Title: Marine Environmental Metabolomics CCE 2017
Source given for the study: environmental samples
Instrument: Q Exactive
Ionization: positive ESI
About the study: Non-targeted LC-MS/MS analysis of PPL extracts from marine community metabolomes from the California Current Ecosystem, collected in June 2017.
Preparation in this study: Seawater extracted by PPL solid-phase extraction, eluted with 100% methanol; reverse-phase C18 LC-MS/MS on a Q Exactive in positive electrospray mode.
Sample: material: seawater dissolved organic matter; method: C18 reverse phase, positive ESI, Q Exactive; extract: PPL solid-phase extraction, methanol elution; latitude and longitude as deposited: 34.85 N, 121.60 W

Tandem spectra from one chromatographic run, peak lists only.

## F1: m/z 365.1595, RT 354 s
strong (>30%): 365.1601 347.1497 301.1431 241.1223 319.1541 287.1277 329.1382 259.1330 199.1115 283.1325 273.1485 255.1380 157.1013
medium (5-30%): 171.1170 227.1069 305.1391 213.1269 245.1170 173.0965 269.1174 347.1863 203.1067 273.1151 185.1323 329.1748 119.0857 213.0919 231.1015

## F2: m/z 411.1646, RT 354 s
strong (>30%): 411.1663 315.1223 393.1523 227.1076 333.1331 347.1490 241.1229 269.1172 287.1279 255.1026 273.1122 301.1425 379.1371 375.1410
medium (5-30%): 231.1010 245.1169 361.1270 229.1221 213.0911 351.1446 301.1068 305.1382 315.1581 255.1377 329.1717 187.1117 215.1069 171.1169

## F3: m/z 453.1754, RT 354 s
strong (>30%): 453.1781 375.1411
medium (5-30%): 357.1340 329.1387 447.3463 435.1597 315.1224 389.1612 269.1179 311.1273 283.1331 213.0920 421.1494 227.1073 241.1232 107.0854 301.1429 215.1071 173.0957 175.0759 255.1018 343.1200 343.1528 189.0911 371.1450 287.1280 229.1232 203.1052

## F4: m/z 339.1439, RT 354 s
strong (>30%): 339.1435 321.1329 261.1119 293.1381 275.1277 303.2064 173.0965 215.1071 201.0911 233.1174 321.1696 191.1066 303.1225 303.1589 187.1119 275.1635 145.1013 279.1233 229.1227 289.1067 219.1015 307.1181 119.0855 201.1272 161.0961 247.0957 243.1017 175.1121

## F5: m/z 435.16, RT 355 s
strong (>30%): 435.1648
medium (5-30%): 417.1549 417.2034 371.1482 399.1856 283.1336 353.1760 311.1653 357.1348 403.1374 269.1180 329.1395 297.1123 311.1280 297.1493 325.1445 227.1067 255.1385 237.1269 371.1885 253.1224 183.1169 223.1124 339.1586 389.1545 339.1237 135.0806 225.1272

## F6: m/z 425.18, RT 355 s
strong (>30%): 329.1384 361.1659 301.1429 347.1502 407.1752 241.1224 287.1274 215.1070 283.1321 389.1579 315.1219 311.1272 227.1074 343.1544 255.1382 269.1172 255.1018 173.0962 347.1125 201.0907 301.1073 157.1011 333.1339 273.1488 245.1176 375.1466 213.0914 231.1014

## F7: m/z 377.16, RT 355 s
strong (>30%): 377.1592 359.1490 313.1428
medium (5-30%): 331.1538 285.1484 299.1278 271.1329 317.1396 225.1279 267.1378 229.1222 211.1123 359.1872 253.1232 341.1384 183.1165 313.1794 345.1349 299.1642 199.1119 257.1156 239.1079 215.1074 243.1374 255.1371 239.1427 195.1168 185.0965

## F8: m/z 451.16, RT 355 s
strong (>30%): 267.1376 433.1936 419.1269 327.1220 373.1234 387.1855 447.3464 309.1478 327.1593 373.1719 415.1758 173.0955 341.1392 369.1710 405.1472 387.1370 313.1426 215.1068 269.1178 433.1449 355.1557 295.1327 171.1173 401.1667 241.1236 285.1124 159.1176 281.1172

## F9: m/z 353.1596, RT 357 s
strong (>30%): 335.1489 353.1593 289.1435 229.1222 215.1069 317.1382 275.1278 257.1172 247.1324 173.0961 187.1118 307.1539 271.1324 243.1381 233.1167 219.1016 261.1122 243.1011 157.1015 201.0906 293.1385 261.1478 161.0962 321.1363 303.1225 201.1276 171.1164 119.0858

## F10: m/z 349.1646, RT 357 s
strong (>30%): 349.1656 331.1544 285.1483 303.1591 243.1375 313.1428 257.1536 289.1436
medium (5-30%): 271.1330 211.1119 171.1169 229.1215 243.1016 225.1275 215.1068 157.1012 331.1171 257.1177 199.1116 201.1276 173.0958 159.1168 197.1327 267.1375 183.1171 197.0959 143.0857 303.1229

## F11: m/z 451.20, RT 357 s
strong (>30%): 415.1769 447.3470 369.1706 433.1963 451.2047 355.1556 419.1266 119.0855 267.1368 257.1173 295.1325 433.1454 341.1390 373.1687 327.1593 327.1222 281.1166 285.1129 387.1850 309.1476 401.1685 159.0800 211.1117 201.0908 253.1219 227.1078 241.1232 313.1098

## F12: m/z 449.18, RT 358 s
strong (>30%): 431.1678 385.1620 339.1588 119.0859 447.3465 251.1073 413.1525 367.1526 403.1746 371.1477 311.1272 325.1430 253.1228 297.1487 353.1394 269.1166 145.1012 215.1065 297.1119 237.1279 109.0648 283.1324 255.1010 107.0856 389.1599 293.1174 385.2023 241.1225

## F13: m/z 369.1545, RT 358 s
strong (>30%): 291.1223 305.1380 231.1017 273.1119 351.1439 333.1331 203.1062 245.1178 189.0906 259.1319 369.1515 319.1178 259.0962 187.1116 217.1223 185.0965 263.1269 287.1274 177.0913 323.1494 249.1114 161.0962 231.1373 217.0861 171.1170 175.1124 227.1074 273.1481

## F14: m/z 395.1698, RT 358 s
strong (>30%): 395.1704 377.1592 331.1541 317.1386 271.1329 289.1432 359.1495 299.1272 349.1653 257.1167 229.1225 243.1381 335.1491 173.0964 345.1349 313.1426 285.1482 285.1119 253.1222 303.1589 187.1115 243.1013 215.1069 109.0649 189.0910 203.1066 157.1013 211.1126

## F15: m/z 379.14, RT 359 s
strong (>30%): 379.1371 361.1654 315.1587
medium (5-30%): 343.1546 255.1382 333.1700 301.1433 297.1481 361.1271 241.1223 269.1531 273.1477 255.1013 287.1280 283.1325 157.1012 213.1272 199.1118 171.1169 301.1070 315.1225 227.1068 319.1555 173.0963 259.1324 287.1639 213.0914 333.1333

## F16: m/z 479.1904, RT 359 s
strong (>30%): 479.1914
medium (5-30%): 461.1818 355.1547 415.1733 337.1436 447.3474 383.1486 341.1383 429.1550 161.0963 171.1170 397.1638 227.1066 145.1013 135.0807 401.1600 369.1703 109.0648 323.1274 159.1168 309.1484 201.0911 297.1473 293.1529 323.1650 107.0856 133.1015 237.1276

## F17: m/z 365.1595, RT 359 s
strong (>30%): 365.1599 347.1500 301.1431 319.1543 287.1280 241.1224 259.1331 273.1486 199.1118 329.1380 245.1167
medium (5-30%): 213.1274 227.1072 255.1383 269.1173 171.1169 305.1387 157.1013 173.0964 333.1374 185.1325 283.1325 213.0914 187.1121 227.1428 159.1169 273.1123 217.1216

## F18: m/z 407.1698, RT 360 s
strong (>30%): 407.1704 389.1568 343.1544
medium (5-30%): 283.1327 329.1388 371.1493 301.1434 375.1464 311.1272 297.1481 347.1500 361.1660 241.1231 227.1068 223.1127 315.1586 255.1387 157.1010 389.2070 269.1174 325.1433 269.1521 199.1113 255.1014 287.1278 225.1266 211.1131 227.1433

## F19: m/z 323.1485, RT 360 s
strong (>30%): 323.1493 305.1378 259.1327 217.1223 245.1168 277.1432 231.1374 199.1119 175.1120 159.1168 157.1013
medium (5-30%): 109.0648 263.1266 203.1067 265.1432 173.0962 171.1170 217.0865 145.1011 189.0910 185.0962 189.1278 161.0963 227.1079 231.1018 305.1742 287.1275 175.0757

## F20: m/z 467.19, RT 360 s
strong (>30%): 311.1271 371.1497 403.1779 447.3449 449.1819 343.1545 329.1387 389.1624 431.1681 241.1215 325.1431 109.0649 283.1325 173.0964 199.1115 215.1075 269.1172 119.0855 189.0915 229.1226 417.1571 95.0492 107.0856 133.1013 279.1363 329.1021 135.0805 123.0807

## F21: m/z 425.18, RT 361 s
strong (>30%): 329.1382 301.1431 407.1727 361.1655 347.1498 241.1219 287.1274 269.1171 227.1071 343.1549 315.1223 283.1320 393.1599 255.1018 375.1456 259.1326 119.0857 365.1632 301.1066 201.0912 171.1170 311.1269 173.0960 315.1588 215.1070 185.0959 273.1126 203.1068

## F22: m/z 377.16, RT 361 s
strong (>30%): 377.1591
medium (5-30%): 359.1494 299.1280 331.1538 313.1428 271.1328 285.1484 345.1400 253.1221 183.1167 225.1276 341.1404 317.1392 359.1869 341.1707 157.1012 267.1378 229.1220 243.1379 257.1170 211.1122 239.1068 281.1172 173.0955 255.1376 171.1167 313.1791 199.1121

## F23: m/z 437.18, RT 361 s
strong (>30%): 419.1715 341.1389 373.1650 313.1431 359.1494 271.1324 285.1479 355.1541 401.1560 327.1597 299.1275 227.1069 405.1607 253.1220 281.1165 267.1382 285.1120 377.1625 199.1116 295.1319 225.1278 331.1537 109.0653 257.1175 83.0494 317.1393 309.1481 229.1221

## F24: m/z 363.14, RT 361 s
strong (>30%): 363.1428 345.1705
medium (5-30%): 299.1637 345.1331 299.1276 327.1597 285.1484 317.1385 271.1330 243.1383 225.1271 257.1167 285.1122 211.1121 317.1749 303.1227 215.1068 271.1660 303.1593 257.1530 171.1169 199.1118 197.1326 157.1012 183.1168 253.1220 281.1539 225.0918

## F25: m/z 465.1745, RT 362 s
strong (>30%): 465.1753
medium (5-30%): 433.1510 447.3460 281.1176 341.1401 447.1573 295.1325 401.1560 253.1229 313.1443 387.1461 369.1339 327.1236 161.0965 267.1382 327.1604 369.1734 227.1076 267.1035 145.1013 309.1483 299.1287 173.0968 213.0921 359.1509 109.0650 187.1124 157.1014

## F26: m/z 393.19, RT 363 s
strong (>30%): 375.1438 393.1946 329.1395 315.1224 269.1173 301.1433 241.1228 287.1277 329.1750 333.1339 375.1826 227.1068 269.1532 347.1496 315.1588 255.1015 283.1326 311.1637 199.1114 255.1378 157.1011 357.1664 297.1483 297.1122 213.0916 357.1375 183.1170 171.1166

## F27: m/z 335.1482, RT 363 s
strong (>30%): 335.1480 317.1383 289.1430 271.1325 243.1377 229.1220 317.1745 275.1280
medium (5-30%): 159.1169 257.1161 187.1120 173.0961 145.1010 215.1075 201.1269 271.1686 299.1267 299.1634 185.1325 171.1165 157.1013 215.1431 273.1482 197.0955 211.1123 201.0910 183.1170 169.1004

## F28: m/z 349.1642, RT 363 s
strong (>30%): 349.1656 331.1540 303.1589 285.1483 257.1530 225.1276 243.1379 271.1328 313.1428 164.0705 157.1014
medium (5-30%): 201.0905 229.1218 289.1437 197.1324 197.0967 215.1067 257.1166 145.1011 173.0963 303.1219 267.1378 183.1165 171.1167 211.1120 271.0963 331.1171 215.1433

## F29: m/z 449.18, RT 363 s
strong (>30%): 431.1667 447.3456 371.1459 417.1580 385.1643 413.1513 325.1436 109.0648 311.1263 403.1753 283.1318 279.1371 173.0964 353.1376 343.1540 339.1591 197.0963 307.1328 175.0754 241.1222 389.1623 297.1476 185.0962 171.1168 105.0698 119.0858 161.0963 297.1113

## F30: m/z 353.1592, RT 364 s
strong (>30%): 353.1593 335.1487 289.1433 275.1277 229.1226 247.1325 307.1537 215.1072 257.1172 187.1118 271.1324 317.1380 173.0961 201.1272 161.0964 243.1014 303.1224 293.1375 243.1381 159.1169 145.1012 201.0909 233.1166 159.0805 211.1122 171.1167 219.1020 175.1117

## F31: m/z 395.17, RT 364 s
strong (>30%): 395.1696 377.1592 331.1540 271.1325 317.1385 359.1486 299.1273 257.1170 349.1654 229.1223 313.1426 285.1482 215.1068 243.1380 289.1433 243.1007 363.1447 335.1492 303.1225 303.1590
medium (5-30%): 253.1224 173.0959 345.1340 211.1124 199.1116 183.1169 157.1012 213.1275

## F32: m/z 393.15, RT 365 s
strong (>30%): 393.1527
medium (5-30%): 375.1432 329.1398 375.1817 315.1223 301.1437 333.1324 241.1224 347.1490 227.1073 269.1167 287.1272 357.1703 329.1745 361.1289 255.1013 283.1326 311.1638 255.1379 315.1588 199.1117 297.1117 269.1526 297.1477 157.1012 183.1165 171.1168 347.1857

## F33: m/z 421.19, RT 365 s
strong (>30%): 421.1898 403.1790 357.1699 343.1549
medium (5-30%): 311.1635 339.1596 283.1326 385.1648 297.1472 255.1375 241.1226 325.1434 315.1588 301.1429 329.1746 389.1191 269.1505 269.1205 343.1173 297.1119 315.1216 227.1073 253.1223 157.1010 211.1107 283.0959 279.1389 173.0964

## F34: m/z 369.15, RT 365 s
strong (>30%): 245.1173 291.1222 369.1532 273.1122 231.1016 203.1068 351.1405 305.1378 319.1177 189.0912 333.1330 259.1326 259.0971 309.1332 217.1224 249.1104 199.1116 227.1077 263.1263 277.1077 287.1269 185.0963 217.0867 231.1375 273.1482 173.0962 175.1118 159.1168

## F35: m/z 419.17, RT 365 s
strong (>30%): 419.1694
medium (5-30%): 355.1542 401.1549 373.1635 387.1475 309.1485 295.1325 341.1391 313.1432 267.1378 401.1980 383.1460 253.1223 211.1126 327.1599 359.1487 209.1339 119.0855 281.1535 123.0804 299.1270 355.1912 225.1273 241.1220 207.1171 281.1164 225.0913 157.1014

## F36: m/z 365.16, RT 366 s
strong (>30%): 365.1598 347.1493 319.1544 287.1277 241.1223 301.1431 273.1486 259.1330
medium (5-30%): 329.1381 227.1066 305.1385 171.1167 347.1866 199.1118 255.1379 213.1273 269.1176 157.1013 333.1362 245.1169 187.1122 283.1328 329.1752 185.0959 217.1219 231.1380 173.0957 273.1136

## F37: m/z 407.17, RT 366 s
strong (>30%): 407.1693 389.1575
medium (5-30%): 329.1385 343.1544 301.1427 311.1272 283.1323 375.1454 371.1457 361.1644 297.1481 269.1170 241.1223 315.1588 325.1433 255.1378 227.1077 371.1904 269.1512 287.1275 225.1270 211.1124 347.1502 357.1337 187.1114 297.1117 215.1065 209.1328

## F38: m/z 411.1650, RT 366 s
strong (>30%): 411.1678 315.1226 333.1333 287.1275 393.1507 347.1491 273.1121 227.1075 301.1069 245.1171 301.1429 231.1019 361.1255 315.1588 229.1223 379.1376 375.1381 215.1072 199.1116 259.1317 269.1174 241.1223 329.1379 329.1699 305.1392 187.1119
medium (5-30%): 173.0962 213.1274

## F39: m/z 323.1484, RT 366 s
strong (>30%): 323.1484 305.1375 277.1430 217.1225 259.1328 245.1167 203.1062 231.1370 171.1168 157.1012 199.1116 305.1742 173.1329 287.1320 287.1635 263.1284 133.1009 189.0911 231.1003 185.0965 173.0962 175.1116 161.0958
medium (5-30%): 145.1014 213.1275 159.1170 119.0854 121.1010

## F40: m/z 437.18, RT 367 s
strong (>30%): 419.1705 341.1382 313.1434 359.1502 401.1559 373.1667 405.1605 253.1220 299.1274 295.1320 391.1805 227.1067 173.0967 267.1375 241.1233 355.1541 387.1431 199.1119 327.1248 331.1540 377.1629 327.1594 345.1343 211.1117 157.1014 183.1168 163.0757 257.1177

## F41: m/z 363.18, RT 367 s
strong (>30%): 363.1817 345.1707 299.1637 345.1337 303.1588 171.1169 327.1592 257.1532 299.1277 317.1383 317.1748 257.1173 285.1483 271.1330 271.1675 239.1428 229.1226 197.0963 285.1120 173.0959
medium (5-30%): 327.1220 215.1069 281.1529 183.1166 271.0985 157.1015 243.1387 197.1325

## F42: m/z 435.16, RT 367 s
strong (>30%): 435.1632
medium (5-30%): 417.1453 371.1886 357.1323 311.1269 403.1355 399.1845 353.1755 283.1327 339.1557 211.1113 343.1566 297.1479 417.2036 339.1274 227.1075 371.1471 325.1432 329.1391 311.1640 357.1699 389.1581 195.1173 269.1172 173.0956 237.1285 297.1121 225.1279

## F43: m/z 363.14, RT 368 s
strong (>30%): 363.1426 345.1703 299.1637
medium (5-30%): 345.1330 317.1744 171.1169 303.1591 317.1382 299.1276 257.1538 327.1587 257.1167 229.1222 285.1482 285.1118 215.1070 271.1338 157.1011 243.1378 271.1668 225.1271 183.1166 239.1073 267.1381 303.1229 239.1435 243.1012 217.1219

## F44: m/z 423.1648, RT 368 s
strong (>30%): 423.1646
medium (5-30%): 345.1343 299.1277 327.1232 257.1174 391.1373 285.1122 405.2013 327.1600 405.1453 299.1640 229.1222 313.1434 341.1759 359.1547 345.1715 387.1850 239.1070 243.1017 255.1378 317.1395 373.1254 377.1598 253.1227 285.1488 215.1072 359.1855 107.0856

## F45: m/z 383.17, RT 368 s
strong (>30%): 305.1378 259.1329 287.1273 319.1537 365.1602 347.1488 333.1331 245.1169 301.1429 273.1119 199.1118 231.1013 241.1232 217.1221 217.0867 227.1072 173.0963 189.0913 273.1432 213.1279 171.1169 351.1439 277.1436 305.1019 157.1011 263.1276 269.1172 185.0959

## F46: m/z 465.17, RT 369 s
strong (>30%): 465.1756
medium (5-30%): 447.1591 387.1423 433.1483 341.1401 447.3426 253.1234 313.1430 327.1610 109.0649 355.1543 401.1603 383.1883 267.1384 239.1075 429.1942 173.0965 369.1364 341.1767 323.1282 159.0807 415.1405 271.1334 135.0806 161.0966 225.1288 177.0914 201.0918

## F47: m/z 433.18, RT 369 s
strong (>30%): 415.1769 309.1477 397.1658 327.1611 337.1442 369.1696 387.1818 415.1353 341.1760 267.1377 239.1073 119.0856 157.1015 355.1553 401.1637 351.1592 253.1226 171.1171 135.0804 109.0651 159.1169 107.0853 95.0491 145.1015 387.1422 211.1115 227.1070 379.1918

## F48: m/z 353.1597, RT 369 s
strong (>30%): 353.1595 335.1488 275.1274 229.1226 215.1070 289.1433 187.1119 317.1382 257.1173 307.1536 271.1325 173.0961 247.1330 243.1378 293.1383 159.1168 261.1473 145.1011 201.0908 233.1164 171.1168 243.1013 175.1116 201.1278 303.1222 203.1071 157.1012 321.1343

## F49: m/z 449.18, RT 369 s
strong (>30%): 431.1649 325.1437 447.3482 353.1382 385.1638 417.1552 339.1599 403.1742 389.1602 413.1529 283.1323 265.1220 173.0960 279.1373 311.1268 297.1129 241.1232 371.1508 239.1073 119.0857 147.0805 107.0855 123.0803 189.0910 227.1066 95.0492 161.0966 225.1272

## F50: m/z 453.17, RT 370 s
strong (>30%): 357.1321 269.1169 329.1381 297.1115 435.1594 241.1225 447.3506 343.1543 297.1476 421.1448 311.1270 403.1352 315.1218 301.1429 201.0908 389.1594 255.1381 229.1225 311.1632 417.1462 375.1386 357.1695 185.0957 159.0805 255.1011 109.0647 197.0968 119.0855

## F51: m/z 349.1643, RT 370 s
strong (>30%): 349.1659 331.1543 285.1484 303.1586 257.1531 271.1327 229.1220 243.1379 313.1429
medium (5-30%): 289.1437 225.1278 197.1324 215.1071 171.1167 157.1012 267.1378 243.1012 201.1277 331.1175 211.1118 143.0857 145.1010 257.1174 199.1119 187.1122 159.1167 173.0966 271.0960
